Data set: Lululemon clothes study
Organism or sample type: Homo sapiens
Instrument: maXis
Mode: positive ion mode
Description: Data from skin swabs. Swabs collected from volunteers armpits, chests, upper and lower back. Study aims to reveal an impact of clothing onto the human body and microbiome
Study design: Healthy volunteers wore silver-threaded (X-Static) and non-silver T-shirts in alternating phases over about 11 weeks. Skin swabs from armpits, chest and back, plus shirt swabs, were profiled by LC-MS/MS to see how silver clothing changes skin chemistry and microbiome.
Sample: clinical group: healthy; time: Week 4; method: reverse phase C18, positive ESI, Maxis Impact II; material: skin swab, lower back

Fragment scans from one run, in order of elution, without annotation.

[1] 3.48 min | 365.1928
#m/z (Th)	Relative intensity
156.060	18
167.073	21
170.105	15
171.117	16
183.104	15
203.147	16
229.058	17
231.119	15
235.096	14
249.147	21
257.138	18
267.012	14
289.101	14
302.118	14
307.193	18
324.122	20
347.195	15
365.192	100

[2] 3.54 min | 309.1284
#m/z (Th)	Relative intensity
99.044	12
148.084	9
153.124	10
169.082	11
193.051	10
201.041	9
207.131	10
211.074	14
211.172	9
218.107	9
235.221	12
256.177	10
269.076	10
269.109	10
273.040	9
277.142	10
291.205	12
309.131	100

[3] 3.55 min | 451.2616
#m/z (Th)	Relative intensity
83.090	30
163.071	30
167.070	40
175.073	33
223.095	32
234.086	30
251.131	39
267.151	34
284.141	37
356.184	32
366.168	33
393.222	46
398.190	35
402.166	33
433.246	56
449.202	33
449.246	63
451.265	100

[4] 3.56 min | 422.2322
#m/z (Th)	Relative intensity
169.055	76
179.107	76
189.107	65
206.106	67
231.100	63
235.050	59
241.106	71
245.137	61
251.123	63
281.168	63
311.670	76
322.846	67
393.207	63
402.138	69
407.282	61
420.208	100
420.236	80
420.673	73

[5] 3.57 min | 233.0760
#m/z (Th)	Relative intensity
111.043	15
137.093	13
153.102	14
159.098	18
161.126	14
165.091	17
179.065	29
187.078	11
198.160	13
203.087	20
215.021	13
215.925	18
216.141	22
217.147	16
221.752	8
227.056	18
231.131	21
233.077	100

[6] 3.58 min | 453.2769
#m/z (Th)	Relative intensity
127.077	14
212.097	16
233.079	14
235.139	14
242.111	13
259.080	16
274.134	14
274.160	13
281.109	15
283.340	13
332.203	13
336.160	15
337.253	14
349.188	16
404.947	15
451.225	42
451.260	41
453.280	100

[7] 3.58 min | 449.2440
#m/z (Th)	Relative intensity
93.071	49
109.100	41
175.074	36
191.018	41
217.138	64
233.080	34
241.137	33
242.114	91
265.080	42
333.175	37
348.124	33
352.164	33
405.132	33
407.239	37
418.133	35
428.710	40
447.222	78
449.242	100

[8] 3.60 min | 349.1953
#m/z (Th)	Relative intensity
95.082	67
103.038	81
113.058	74
121.099	74
123.079	74
137.070	74
166.083	74
167.104	100
183.101	74
189.110	86
190.094	64
251.100	74
291.154	74
295.232	67
313.135	74
329.194	71
331.137	86
333.151	71

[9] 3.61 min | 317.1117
#m/z (Th)	Relative intensity
107.049	100
115.037	29
131.020	45
149.062	30
176.033	38
182.996	36
185.039	52
189.123	39
194.043	29
201.005	33
219.015	58
231.013	33
249.025	27
260.099	30
267.045	58
291.033	33
299.145	29
309.050	33

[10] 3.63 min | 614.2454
#m/z (Th)	Relative intensity
115.039	65
174.137	59
185.037	69
189.127	64
193.087	45
195.099	60
199.100	44
283.167	100
295.105	68
307.171	67
357.138	45
398.151	48
441.171	53
459.151	44
526.194	44
611.293	42
611.713	46
612.308	48

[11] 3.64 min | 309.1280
#m/z (Th)	Relative intensity
101.058	24
107.087	11
127.039	13
137.133	12
155.119	9
183.092	10
201.139	12
205.062	10
211.163	10
230.084	12
246.126	10
250.144	9
291.197	10
292.109	10
293.025	10
293.174	14
307.193	10
309.131	100

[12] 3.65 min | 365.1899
#m/z (Th)	Relative intensity
111.045	28
143.106	23
175.108	21
176.103	20
207.103	20
220.103	25
226.090	29
227.128	21
233.071	23
249.108	32
268.159	23
285.133	27
309.161	21
347.110	23
349.200	26
363.175	23
363.229	21
365.193	100

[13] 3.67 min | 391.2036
#m/z (Th)	Relative intensity
101.060	42
125.051	46
139.106	42
171.081	42
181.042	55
190.124	51
202.095	48
204.091	51
235.090	43
246.189	42
251.132	70
258.142	49
277.100	49
337.085	45
371.151	84
372.126	43
389.191	100
389.254	67

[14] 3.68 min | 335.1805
#m/z (Th)	Relative intensity
130.055	31
143.108	48
149.058	29
167.070	33
181.080	36
183.082	45
207.100	31
210.106	40
215.065	31
227.122	31
259.106	34
267.153	38
268.114	31
274.827	32
317.126	36
325.170	34
333.180	34
335.181	100

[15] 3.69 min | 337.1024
#m/z (Th)	Relative intensity
87.047	26
107.051	21
113.065	24
123.042	23
152.110	19
167.114	26
173.093	21
195.097	24
234.062	23
235.099	25
260.136	21
297.090	21
299.077	21
301.151	21
303.148	21
327.188	23
335.180	21
337.106	100

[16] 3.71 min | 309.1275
#m/z (Th)	Relative intensity
85.028	9
113.097	11
115.077	11
116.072	9
123.079	9
127.113	9
131.066	9
177.096	11
178.062	10
192.139	10
221.047	9
221.142	9
262.212	9
275.199	13
290.212	20
292.130	10
293.261	12
309.131	100

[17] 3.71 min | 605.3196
#m/z (Th)	Relative intensity
195.136	18
209.152	13
214.126	14
245.112	15
249.119	15
260.123	16
262.164	14
264.115	12
288.144	15
305.152	16
311.126	14
378.113	13
392.210	16
433.252	15
435.720	14
574.930	14
603.245	16
605.325	100

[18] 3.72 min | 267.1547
#m/z (Th)	Relative intensity
83.047	16
105.067	13
119.083	19
150.093	22
169.058	17
183.102	18
189.126	16
191.068	13
209.011	12
209.117	18
212.916	11
222.099	13
234.145	12
247.030	14
249.066	11
249.137	22
259.077	21
267.158	100

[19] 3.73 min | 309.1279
#m/z (Th)	Relative intensity
107.092	14
123.115	13
127.084	12
137.100	17
171.123	16
188.155	15
193.157	17
208.093	14
216.095	15
227.161	14
253.178	13
275.172	13
275.197	23
283.032	13
291.259	13
293.204	15
307.157	19
309.131	100

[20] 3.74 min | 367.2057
#m/z (Th)	Relative intensity
95.083	23
101.060	25
109.066	22
171.105	20
184.094	25
189.126	20
195.100	100
196.102	24
204.077	20
209.117	22
249.182	24
267.155	25
283.102	20
315.203	20
348.102	24
365.138	21
365.198	59
367.210	78

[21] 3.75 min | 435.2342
#m/z (Th)	Relative intensity
173.056	58
187.075	42
205.093	48
235.074	48
245.090	40
252.010	46
264.112	43
265.142	49
281.119	43
283.126	51
348.110	42
349.195	40
392.257	40
401.174	58
415.179	40
433.176	42
433.213	78
433.255	100

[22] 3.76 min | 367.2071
#m/z (Th)	Relative intensity
107.050	25
123.042	68
138.058	29
151.117	25
165.084	49
170.163	36
183.084	26
195.101	41
234.949	26
245.118	36
250.161	25
290.186	28
305.172	27
345.169	26
351.084	27
365.193	90
365.234	36
367.208	100

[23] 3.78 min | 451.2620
#m/z (Th)	Relative intensity
123.084	16
142.100	19
144.063	21
159.082	30
175.108	17
191.021	20
263.155	19
293.161	17
299.066	20
300.115	19
325.120	22
357.081	18
369.201	17
377.084	17
413.200	18
433.252	30
449.256	35
451.267	100

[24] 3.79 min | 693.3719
#m/z (Th)	Relative intensity
109.106	9
191.112	8
266.031	9
299.187	9
315.090	9
325.070	9
345.703	9
351.215	13
365.134	8
370.166	8
386.109	8
387.139	9
393.207	10
414.141	8
448.162	10
554.585	10
561.299	16
693.379	100

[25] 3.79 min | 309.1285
#m/z (Th)	Relative intensity
93.071	10
147.081	9
153.109	8
156.076	8
159.118	10
183.086	13
211.170	15
231.052	10
232.116	10
235.160	11
275.200	8
283.026	10
290.146	13
293.212	18
299.149	9
307.107	10
307.148	11
309.131	100

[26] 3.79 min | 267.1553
#m/z (Th)	Relative intensity
121.104	7
152.076	7
167.114	9
179.105	7
181.125	7
184.067	8
192.093	7
204.196	7
213.073	9
213.099	7
232.268	8
239.084	10
249.104	11
249.147	15
250.161	7
251.028	8
251.169	8
267.157	100

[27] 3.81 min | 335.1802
#m/z (Th)	Relative intensity
107.049	11
138.058	15
138.124	12
161.200	13
175.148	15
184.007	11
194.080	12
207.098	14
223.083	15
236.093	13
248.168	12
261.094	12
263.122	15
291.164	11
296.126	17
323.120	13
333.165	17
335.182	100

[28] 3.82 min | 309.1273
#m/z (Th)	Relative intensity
85.070	8
109.067	7
133.101	11
136.062	9
151.112	11
181.120	9
189.126	13
193.161	9
211.171	10
223.136	10
238.101	9
275.200	20
290.146	15
293.212	8
296.081	10
296.112	8
307.147	9
309.131	100

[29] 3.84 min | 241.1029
#m/z (Th)	Relative intensity
99.044	15
127.113	15
137.128	16
142.083	19
161.095	18
170.080	22
171.081	15
175.005	17
181.997	17
182.121	11
184.069	18
193.085	11
195.082	17
205.116	19
213.034	17
227.062	12
231.084	45
241.105	100

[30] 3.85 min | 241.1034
#m/z (Th)	Relative intensity
127.077	18
151.076	20
165.089	10
180.119	13
181.002	18
193.005	14
194.096	16
198.079	7
206.983	10
209.094	18
222.077	25
223.127	14
223.172	20
227.122	11
231.092	19
234.221	14
241.105	100
